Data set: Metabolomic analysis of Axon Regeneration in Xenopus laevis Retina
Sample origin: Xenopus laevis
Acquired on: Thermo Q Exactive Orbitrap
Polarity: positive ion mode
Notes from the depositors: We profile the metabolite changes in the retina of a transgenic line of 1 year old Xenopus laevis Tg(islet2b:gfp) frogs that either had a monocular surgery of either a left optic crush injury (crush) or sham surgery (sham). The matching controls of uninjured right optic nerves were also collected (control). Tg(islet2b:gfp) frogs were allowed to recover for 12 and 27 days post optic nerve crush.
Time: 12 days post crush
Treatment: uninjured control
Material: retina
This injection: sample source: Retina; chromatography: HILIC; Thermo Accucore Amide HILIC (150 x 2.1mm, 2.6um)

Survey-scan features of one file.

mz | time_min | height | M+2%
111.092 | 4.97 | 1.1e6 | -
97.076 | 4.97 | 9.2e5 | -
323.224 | 4.97 | 9.0e5 | -
106.111 | 4.97 | 8.4e5 | -
90.092 | 4.97 | 8.3e5 | -
104.105 | 4.97 | 7.0e5 | -
105.113 | 4.97 | 6.7e5 | -
179.148 | 4.97 | 6.7e5 | -
114.128 | 4.97 | 5.8e5 | -
240.180 | 4.97 | 5.8e5 | -
137.118 | 4.97 | 5.5e5 | -
182.190 | 4.97 | 5.3e5 | -
256.299 | 4.97 | 4.8e5 | -
496.338 | 4.97 | 4.8e5 | -
301.284 | 4.97 | 4.4e5 | -
278.066 | 4.97 | 4.3e5 | -
494.323 | 4.97 | 4.1e5 | -
332.330 | 4.97 | 4.0e5 | -
104.103 | 4.97 | 3.8e5 | -
120.102 | 4.97 | 3.7e5 | -
273.166 | 4.97 | 3.7e5 | -
304.299 | 4.97 | 3.4e5 | -
337.145 | 4.97 | 3.3e5 | -
329.315 | 4.97 | 3.1e5 | -
352.181 | 4.97 | 3.0e5 | -
217.104 | 4.97 | 2.9e5 | -
324.150 | 4.97 | 2.8e5 | -
298.310 | 4.97 | 2.7e5 | -
196.144 | 4.97 | 2.7e5 | -
168.113 | 4.97 | 2.7e5 | -
265.111 | 4.97 | 2.3e5 | -
215.125 | 4.97 | 2.2e5 | -
85.076 | 4.97 | 2.2e5 | -
173.128 | 4.97 | 2.1e5 | -
523.358 | 4.97 | 2.1e5 | -
135.091 | 4.97 | 1.9e5 | -
153.090 | 4.97 | 1.8e5 | -
75.094 | 4.97 | 1.7e5 | -
542.323 | 4.97 | 1.7e5 | -
284.098 | 4.97 | 1.7e5 | -
203.995 | 4.97 | 1.6e5 | -
157.097 | 4.97 | 1.6e5 | -
318.291 | 4.97 | 1.5e5 | -
176.164 | 4.97 | 1.5e5 | -
169.133 | 4.97 | 1.5e5 | -
806.568 | 4.97 | 1.4e5 | -
222.169 | 4.98 | 5.4e5 | -
97.076 | 5.00 | 3.0e5 | -
104.110 | 5.00 | 3.0e5 | -
95.061 | 5.05 | 1.8e6 | -
210.133 | 5.12 | 1.9e6 | -
132.102 | 5.12 | 1.5e6 | -
123.079 | 5.12 | 1.1e6 | -
97.040 | 5.12 | 7.2e5 | -
90.977 | 5.12 | 5.7e5 | -
137.119 | 5.12 | 4.0e5 | -
569.342 | 5.12 | 3.2e5 | -
96.922 | 5.12 | 2.1e5 | -
166.086 | 5.12 | 2.0e5 | -
196.004 | 5.12 | 1.9e5 | -
104.993 | 5.12 | 1.7e5 | -
240.180 | 5.12 | 1.6e5 | -
80.948 | 5.12 | 1.5e5 | -
79.990 | 5.14 | 1.9e6 | 41
118.123 | 5.18 | 1.6e6 | -
232.115 | 5.18 | 1.4e6 | -
166.107 | 5.18 | 1.3e6 | 16
568.339 | 5.18 | 1.2e6 | -
121.016 | 5.18 | 1.2e6 | -
87.092 | 5.18 | 1.1e6 | -
132.003 | 5.18 | 9.4e5 | -
111.092 | 5.18 | 8.1e5 | -
273.167 | 5.18 | 7.7e5 | -
102.092 | 5.18 | 6.9e5 | -
323.224 | 5.18 | 6.4e5 | -
256.299 | 5.18 | 5.9e5 | -
217.104 | 5.18 | 5.6e5 | -
196.206 | 5.18 | 5.4e5 | -
125.107 | 5.18 | 5.3e5 | -
522.355 | 5.18 | 4.8e5 | -
332.330 | 5.18 | 4.7e5 | -
114.128 | 5.18 | 4.7e5 | -
130.159 | 5.18 | 4.6e5 | -
278.067 | 5.18 | 4.4e5 | -
182.190 | 5.18 | 4.3e5 | -
202.180 | 5.18 | 4.2e5 | -
158.964 | 5.18 | 4.0e5 | -
182.086 | 5.18 | 3.9e5 | -
97.076 | 5.18 | 3.9e5 | -
215.125 | 5.18 | 3.7e5 | -
121.974 | 5.18 | 3.7e5 | -
233.078 | 5.18 | 3.7e5 | -
265.111 | 5.18 | 3.6e5 | -
304.299 | 5.18 | 3.6e5 | -
255.156 | 5.18 | 3.5e5 | -
106.951 | 5.18 | 3.4e5 | -
242.925 | 5.18 | 3.2e5 | -
115.123 | 5.18 | 3.2e5 | -
86.097 | 5.18 | 3.2e5 | -
298.310 | 5.18 | 3.1e5 | -
196.144 | 5.18 | 3.0e5 | -
174.938 | 5.18 | 3.0e5 | -
526.292 | 5.18 | 2.6e5 | -
337.146 | 5.18 | 2.6e5 | -
172.979 | 5.18 | 2.6e5 | -
100.087 | 5.18 | 2.5e5 | -
496.339 | 5.18 | 2.5e5 | -
313.198 | 5.18 | 2.4e5 | -
114.111 | 5.18 | 2.2e5 | -
134.117 | 5.18 | 2.2e5 | -
211.137 | 5.18 | 2.2e5 | -
146.019 | 5.18 | 2.1e5 | -
301.284 | 5.18 | 2.1e5 | -
158.154 | 5.18 | 2.1e5 | -
494.323 | 5.18 | 2.0e5 | -
590.321 | 5.18 | 1.9e5 | -
256.941 | 5.18 | 1.9e5 | -
88.113 | 5.18 | 1.9e5 | -
300.325 | 5.18 | 1.8e5 | -
122.925 | 5.18 | 1.8e5 | -
352.182 | 5.18 | 1.8e5 | -
120.102 | 5.18 | 1.7e5 | -
141.102 | 5.18 | 1.7e5 | -
271.130 | 5.18 | 1.7e5 | -
324.150 | 5.18 | 1.7e5 | -
318.292 | 5.18 | 1.6e5 | -
127.123 | 5.18 | 1.6e5 | -
289.141 | 5.18 | 1.6e5 | -
96.064 | 5.18 | 1.5e5 | -
144.102 | 5.18 | 1.5e5 | -
129.102 | 5.18 | 1.5e5 | -
141.138 | 5.18 | 1.5e5 | -
173.078 | 5.18 | 1.5e5 | -
150.058 | 5.18 | 1.5e5 | -
188.953 | 5.18 | 1.5e5 | -
331.208 | 5.18 | 1.5e5 | -
85.076 | 5.18 | 1.4e5 | -
164.128 | 5.18 | 1.4e5 | -
176.164 | 5.18 | 1.4e5 | -
130.097 | 5.18 | 1.4e5 | -
135.092 | 5.18 | 1.4e5 | -
232.896 | 5.18 | 1.3e5 | -
360.362 | 5.18 | 1.3e5 | -
75.094 | 5.18 | 1.3e5 | -
329.316 | 5.18 | 1.3e5 | -
123.971 | 5.18 | 1.3e5 | -
137.948 | 5.18 | 1.3e5 | -
81.045 | 5.19 | 1.1e6 | -
81.045 | 5.30 | 5.9e5 | -
146.019 | 5.32 | 1.9e5 | -
90.977 | 5.35 | 1.2e6 | -
138.122 | 5.35 | 1.2e6 | -
102.128 | 5.35 | 9.8e5 | -
132.003 | 5.35 | 9.3e5 | -
75.100 | 5.35 | 6.9e5 | -
100.112 | 5.35 | 3.3e5 | -
88.076 | 5.35 | 1.8e5 | -
568.339 | 5.35 | 1.7e5 | -
278.067 | 5.35 | 1.7e5 | -
90.092 | 5.35 | 1.6e5 | -
121.974 | 5.35 | 1.3e5 | -
284.331 | 5.37 | 1.9e6 | 2
226.951 | 5.37 | 1.4e6 | 2
158.964 | 5.37 | 1.3e6 | -
113.108 | 5.37 | 1.2e6 | -
166.107 | 5.37 | 9.4e5 | 7
144.982 | 5.37 | 8.8e5 | 45
232.115 | 5.37 | 8.6e5 | -
172.980 | 5.37 | 6.3e5 | -
210.133 | 5.37 | 6.0e5 | -
240.967 | 5.37 | 5.4e5 | -
118.123 | 5.37 | 4.7e5 | -
273.167 | 5.37 | 4.7e5 | -
106.087 | 5.37 | 3.9e5 | -
217.104 | 5.37 | 3.5e5 | -
255.156 | 5.37 | 3.4e5 | -
169.986 | 5.37 | 3.3e5 | -
242.925 | 5.37 | 3.2e5 | -
215.125 | 5.37 | 2.9e5 | -
135.003 | 5.37 | 2.8e5 | -
111.092 | 5.37 | 2.7e5 | -
182.086 | 5.37 | 2.6e5 | -
308.954 | 5.37 | 2.2e5 | -
294.938 | 5.37 | 2.2e5 | -
196.206 | 5.37 | 2.1e5 | -
256.299 | 5.37 | 2.0e5 | -
132.102 | 5.37 | 1.9e5 | -
118.086 | 5.37 | 1.9e5 | -
216.922 | 5.37 | 1.7e5 | -
174.938 | 5.37 | 1.7e5 | -
106.951 | 5.37 | 1.7e5 | -
313.198 | 5.37 | 1.6e5 | -
148.004 | 5.37 | 1.6e5 | -
222.170 | 5.37 | 1.6e5 | 12
130.159 | 5.37 | 1.6e5 | -
97.076 | 5.37 | 1.6e5 | -
114.128 | 5.37 | 1.6e5 | -
125.107 | 5.37 | 1.5e5 | -
182.190 | 5.37 | 1.4e5 | -
122.081 | 5.37 | 1.4e5 | -
332.330 | 5.37 | 1.3e5 | -
376.941 | 5.37 | 1.3e5 | -
203.223 | 5.46 | 1.4e6 | -
132.003 | 5.46 | 8.8e5 | -
113.107 | 5.46 | 5.8e5 | -
118.123 | 5.46 | 2.4e5 | -
255.156 | 5.46 | 2.2e5 | -
199.990 | 5.46 | 1.9e5 | -
215.125 | 5.46 | 1.5e5 | -
284.330 | 5.47 | 1.4e6 | 2
79.990 | 5.47 | 1.3e6 | -
144.982 | 5.47 | 3.9e5 | 42
273.166 | 5.47 | 3.2e5 | -
217.104 | 5.47 | 2.0e5 | -
121.016 | 5.47 | 1.6e5 | -
313.198 | 5.47 | 1.5e5 | -
256.299 | 5.47 | 1.3e5 | -
111.092 | 5.47 | 1.3e5 | -
79.990 | 5.54 | 1.2e5 | -
74.097 | 5.56 | 8.4e5 | -
105.042 | 5.58 | 2.0e6 | -
79.990 | 5.61 | 3.0e5 | -
226.951 | 5.61 | 1.5e5 | -
203.223 | 5.63 | 2.6e5 | -
104.107 | 5.73 | 1.6e6 | -
79.990 | 5.75 | 1.4e5 | -
105.042 | 5.82 | 8.1e5 | -
104.107 | 5.94 | 1.2e6 | -
105.042 | 6.00 | 1.0e6 | -
74.097 | 6.00 | 2.3e5 | -
86.097 | 6.00 | 1.4e5 | -
104.107 | 6.05 | 1.3e6 | -
74.097 | 6.05 | 1.3e5 | -
104.107 | 6.10 | 1.9e6 | -
74.097 | 6.10 | 1.8e5 | -
105.042 | 6.15 | 1.0e6 | -
74.097 | 6.15 | 3.1e5 | -
105.043 | 6.17 | 8.5e5 | -
102.092 | 6.17 | 1.3e5 | -
105.111 | 6.17 | 1.3e5 | -
104.107 | 6.21 | 8.6e5 | 1
104.107 | 6.31 | 7.6e5 | -
104.107 | 6.35 | 1.1e6 | -
284.330 | 6.35 | 4.7e5 | 2
105.042 | 6.35 | 4.1e5 | -
232.115 | 6.35 | 1.7e5 | -
104.107 | 6.47 | 1.9e5 | -
74.097 | 6.49 | 1.6e5 | -
284.330 | 6.54 | 2.6e5 | -
86.097 | 6.54 | 1.6e5 | -
102.092 | 6.54 | 1.4e5 | -
74.097 | 6.59 | 1.8e5 | -
104.107 | 6.69 | 3.8e5 | -
104.107 | 6.71 | 2.1e6 | -
104.107 | 6.75 | 1.8e6 | -
74.097 | 6.82 | 5.2e5 | -
86.097 | 6.82 | 1.9e5 | -
83.061 | 6.82 | 1.4e5 | -
113.107 | 6.82 | 1.4e5 | -
79.990 | 6.82 | 1.3e5 | -
104.107 | 6.83 | 1.6e6 | -
105.042 | 6.83 | 8.7e5 | -
74.097 | 6.87 | 6.7e5 | -
284.330 | 6.87 | 4.9e5 | 2
102.092 | 6.87 | 2.8e5 | -
86.097 | 6.87 | 2.6e5 | -
105.110 | 6.87 | 2.3e5 | -
113.107 | 6.87 | 2.0e5 | -
79.990 | 6.87 | 1.6e5 | -
105.042 | 7.11 | 3.8e5 | -
284.330 | 7.15 | 5.5e5 | 2
104.107 | 7.15 | 3.8e5 | -
104.107 | 7.25 | 4.5e5 | -
105.042 | 7.29 | 8.4e5 | -
86.097 | 7.32 | 1.8e5 | -
105.111 | 7.32 | 1.4e5 | -
284.330 | 7.34 | 2.7e5 | -
104.107 | 7.36 | 1.8e5 | 2
74.097 | 7.46 | 4.4e5 | -
284.330 | 7.46 | 3.9e5 | -
102.092 | 7.46 | 2.3e5 | -
113.107 | 7.46 | 2.1e5 | -
86.097 | 7.46 | 1.8e5 | -
104.107 | 7.50 | 2.2e5 | -
284.330 | 7.53 | 5.2e5 | 2
113.107 | 7.53 | 2.3e5 | -
273.166 | 7.53 | 1.3e5 | -
105.042 | 7.69 | 3.4e5 | -
74.097 | 7.69 | 1.8e5 | -
102.092 | 7.74 | 2.5e5 | -
113.107 | 7.74 | 1.7e5 | -
86.097 | 7.74 | 1.5e5 | -
104.107 | 7.78 | 2.0e5 | -
104.107 | 7.81 | 1.5e6 | -
74.097 | 7.81 | 3.5e5 | -
105.042 | 7.86 | 1.9e6 | -
284.330 | 7.86 | 5.2e5 | 3
102.092 | 7.86 | 4.4e5 | -
113.107 | 7.86 | 3.4e5 | -
83.061 | 7.86 | 2.3e5 | -
79.990 | 7.86 | 1.9e5 | 7
273.166 | 7.86 | 1.4e5 | -
74.097 | 7.88 | 4.1e5 | -
104.107 | 7.93 | 7.9e5 | -
105.042 | 7.93 | 4.1e5 | -
74.097 | 7.93 | 2.8e5 | -
113.107 | 7.93 | 1.8e5 | -
74.097 | 8.11 | 1.9e5 | -
113.107 | 8.11 | 1.7e5 | -
83.061 | 8.18 | 1.3e5 | -
104.107 | 8.19 | 1.1e6 | -
284.330 | 8.19 | 2.7e5 | -
104.107 | 8.28 | 1.3e5 | -
284.330 | 8.30 | 4.2e5 | 2
105.042 | 8.30 | 3.2e5 | -
113.107 | 8.30 | 2.8e5 | -
74.097 | 8.30 | 2.3e5 | -
273.166 | 8.30 | 1.4e5 | -
102.092 | 8.30 | 1.4e5 | -
104.107 | 8.40 | 8.0e5 | -
105.042 | 8.40 | 4.4e5 | -
284.330 | 8.42 | 1.5e5 | -
113.107 | 8.51 | 1.4e5 | -
104.107 | 8.53 | 7.2e5 | -
104.107 | 8.58 | 1.4e6 | -
105.042 | 8.60 | 1.3e6 | -
102.092 | 8.60 | 4.5e5 | -
86.097 | 8.60 | 2.1e5 | -
83.061 | 8.60 | 1.5e5 | -
79.990 | 8.60 | 1.4e5 | -
104.107 | 8.68 | 1.3e6 | -
74.097 | 8.68 | 4.4e5 | -
102.092 | 8.68 | 2.9e5 | -
86.097 | 8.68 | 1.2e5 | -
113.107 | 8.70 | 3.6e5 | -
284.330 | 8.70 | 3.2e5 | 2
74.097 | 8.77 | 3.7e5 | -
102.092 | 8.77 | 2.4e5 | -
113.107 | 8.84 | 1.6e5 | -
104.107 | 8.88 | 2.6e5 | -
104.107 | 8.89 | 8.2e5 | -
74.097 | 8.89 | 2.0e5 | -
284.330 | 8.91 | 2.0e5 | -
102.092 | 8.91 | 1.4e5 | -
105.042 | 8.93 | 1.3e5 | -
102.092 | 9.10 | 2.1e5 | -
273.166 | 9.10 | 1.7e5 | -
113.107 | 9.10 | 1.6e5 | -
284.330 | 9.10 | 1.5e5 | 3
102.092 | 9.21 | 2.6e5 | -
113.107 | 9.21 | 2.2e5 | -
284.330 | 9.21 | 1.5e5 | -
86.097 | 9.21 | 1.3e5 | -
105.042 | 9.29 | 1.5e5 | -
104.107 | 9.33 | 4.8e5 | -
113.107 | 9.33 | 2.0e5 | -
284.330 | 9.33 | 1.3e5 | -
74.097 | 9.42 | 1.3e5 | -
104.107 | 9.45 | 8.7e5 | -
105.042 | 9.45 | 5.8e5 | -
113.107 | 9.45 | 2.4e5 | -
102.092 | 9.45 | 2.1e5 | -
284.330 | 9.52 | 1.3e5 | -
74.097 | 9.57 | 1.8e5 | -
113.107 | 9.57 | 1.7e5 | -
102.092 | 9.57 | 1.7e5 | -
102.092 | 9.71 | 2.2e5 | -
86.097 | 9.78 | 1.4e5 | -
105.042 | 9.90 | 2.1e5 | -
102.092 | 10.01 | 1.3e5 | -
113.107 | 10.06 | 1.3e5 | -
104.107 | 10.20 | 4.2e5 | -
113.107 | 10.22 | 1.9e5 | -
74.097 | 10.22 | 1.6e5 | -
104.107 | 10.34 | 2.0e5 | -
74.097 | 10.39 | 1.5e5 | -
113.107 | 10.60 | 2.2e5 | -
83.061 | 10.60 | 1.5e5 | -
86.097 | 10.60 | 1.4e5 | -
102.092 | 10.67 | 1.4e5 | -
104.107 | 10.71 | 1.3e6 | -
102.092 | 11.16 | 1.7e5 | -
104.107 | 11.20 | 1.3e6 | -
105.043 | 11.20 | 8.3e5 | -
74.097 | 11.20 | 3.7e5 | -
113.107 | 11.20 | 2.8e5 | -
83.061 | 11.20 | 1.3e5 | -
284.330 | 11.20 | 1.3e5 | -
74.097 | 11.34 | 3.9e5 | -
113.107 | 11.34 | 3.2e5 | -
86.097 | 11.34 | 1.6e5 | -
284.330 | 11.34 | 1.5e5 | -
83.061 | 11.34 | 1.4e5 | -
105.042 | 11.44 | 3.6e5 | -
102.092 | 11.49 | 2.0e5 | -
113.107 | 11.56 | 1.6e5 | -
104.107 | 11.61 | 2.5e5 | -
113.107 | 11.65 | 2.8e5 | -
104.107 | 11.67 | 5.7e5 | -
74.097 | 11.68 | 9.0e5 | -
